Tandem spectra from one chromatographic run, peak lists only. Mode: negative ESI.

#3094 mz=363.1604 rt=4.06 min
strong (>30%): 61.9870 91.0213 130.0350 146.0809 192.0437 192.0535 277.1189

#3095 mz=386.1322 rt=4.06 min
strong (>30%): 229.0949

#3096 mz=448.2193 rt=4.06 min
strong (>30%): 74.0214 100.0377 108.8998 130.0575 192.0496 227.1022 247.0585 347.0986 348.1046

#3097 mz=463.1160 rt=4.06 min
strong (>30%): 89.0229 91.0226 220.0639

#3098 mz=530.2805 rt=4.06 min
strong (>30%): 162.9525 231.0407 264.0742 306.7548 351.1049 456.2276 456.2457 468.2327 486.2506 530.2827

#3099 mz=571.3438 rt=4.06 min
strong (>30%): 241.0048 527.3036 571.3493
medium (5-30%): 78.9585 152.9983 255.2306 315.0645 391.2170 527.2713 530.2859

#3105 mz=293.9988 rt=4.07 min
strong (>30%): 70.0281 89.0056 91.0199 192.0534

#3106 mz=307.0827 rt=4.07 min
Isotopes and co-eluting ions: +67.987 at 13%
strong (>30%): 85.0096 145.0197 157.0307 187.0354 187.1065 217.0455

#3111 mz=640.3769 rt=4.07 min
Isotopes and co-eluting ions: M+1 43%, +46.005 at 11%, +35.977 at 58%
strong (>30%): 356.1914 566.3188 566.3489 585.3148 593.2453 593.2795

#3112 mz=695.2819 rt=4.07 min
strong (>30%): 597.2872 640.3654 640.3938
medium (5-30%): 417.2352 566.3122 597.3353 598.2972

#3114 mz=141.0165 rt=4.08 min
strong (>30%): 59.0165

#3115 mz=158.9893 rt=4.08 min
strong (>30%): 59.0133
weak (<5%): 58.8342 60.9920 61.0194

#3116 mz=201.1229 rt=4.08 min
strong (>30%): 89.0229
medium (5-30%): 43.0200 59.0165 72.9961 87.0060 115.0188
weak (<5%): 41.0037 44.9941 61.0150 65.9959

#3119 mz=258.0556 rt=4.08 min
strong (>30%): 59.0111 60.0182 89.0268 100.0376 119.0316 130.0590 201.8313

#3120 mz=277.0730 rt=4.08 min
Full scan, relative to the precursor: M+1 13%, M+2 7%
strong (>30%): 115.0203 187.0450
medium (5-30%): 43.0006 71.0110 89.0255 90.0306 101.0224 149.0200 157.0324 185.0211

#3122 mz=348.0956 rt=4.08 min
strong (>30%): 91.0240
medium (5-30%): 89.0030 148.0405 187.0392 190.0374 192.0515 217.0455 236.0720

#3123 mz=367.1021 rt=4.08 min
strong (>30%): 59.0133 89.0215 91.0199 113.0277 115.0128 147.0369 164.0754 171.0100 187.0469 192.0534

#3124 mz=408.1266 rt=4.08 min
strong (>30%): 89.0215 101.0224 145.0265 145.0383 164.0682 217.0497 217.0621 307.0894

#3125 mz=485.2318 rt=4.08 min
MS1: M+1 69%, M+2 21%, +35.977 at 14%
strong (>30%): 113.0337 184.0744 184.1068 194.1270 238.1057 238.1252 270.1436 298.1531 341.1866 455.2076

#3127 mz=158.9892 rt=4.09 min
strong (>30%): 59.0144
weak (<5%): 60.9942 61.0183 99.9238

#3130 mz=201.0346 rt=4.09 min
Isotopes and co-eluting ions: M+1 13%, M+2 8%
strong (>30%): 89.0229
medium (5-30%): 43.0209 59.0111
weak (<5%): 73.0262 101.0267

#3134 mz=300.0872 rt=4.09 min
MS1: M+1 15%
strong (>30%): 89.0268
medium (5-30%): 71.0157 115.0218
weak (<5%): 58.0319 59.0133 78.9834

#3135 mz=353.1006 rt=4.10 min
strong (>30%): 59.0155
medium (5-30%): 132.0085 156.9937
weak (<5%): 59.9518 89.0189 99.0129 108.0437 119.0316 157.9882 255.2261

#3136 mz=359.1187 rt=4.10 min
strong (>30%): 59.0144 143.1207 164.0700 187.1084
medium (5-30%): 74.0262 89.0229 123.0570 132.0069 156.9902 203.0789

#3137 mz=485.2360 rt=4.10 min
strong (>30%): 113.0412 184.1068 187.1007 187.1142 238.1188 270.1067 270.1483 281.1331 298.1580 455.2017

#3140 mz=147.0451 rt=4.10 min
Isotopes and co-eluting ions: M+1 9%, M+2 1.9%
strong (>30%): 59.0155

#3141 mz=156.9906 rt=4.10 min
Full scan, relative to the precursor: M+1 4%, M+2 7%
strong (>30%): 59.0144

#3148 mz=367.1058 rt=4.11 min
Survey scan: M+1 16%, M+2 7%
strong (>30%): 164.0700
medium (5-30%): 103.0550 147.0454
weak (<5%): 72.0079

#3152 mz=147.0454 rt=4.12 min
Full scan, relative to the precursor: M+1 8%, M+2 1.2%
strong (>30%): 77.0350

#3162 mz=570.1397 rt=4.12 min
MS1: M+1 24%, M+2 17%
strong (>30%): 164.0700
medium (5-30%): 100.0432 119.0346 147.0454 367.1122
weak (<5%): 59.0154 72.0126 89.0242 101.0224 103.0549

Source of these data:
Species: Homo sapiens
Acquired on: ABI Sciex 6600 TripleTOF
Preparation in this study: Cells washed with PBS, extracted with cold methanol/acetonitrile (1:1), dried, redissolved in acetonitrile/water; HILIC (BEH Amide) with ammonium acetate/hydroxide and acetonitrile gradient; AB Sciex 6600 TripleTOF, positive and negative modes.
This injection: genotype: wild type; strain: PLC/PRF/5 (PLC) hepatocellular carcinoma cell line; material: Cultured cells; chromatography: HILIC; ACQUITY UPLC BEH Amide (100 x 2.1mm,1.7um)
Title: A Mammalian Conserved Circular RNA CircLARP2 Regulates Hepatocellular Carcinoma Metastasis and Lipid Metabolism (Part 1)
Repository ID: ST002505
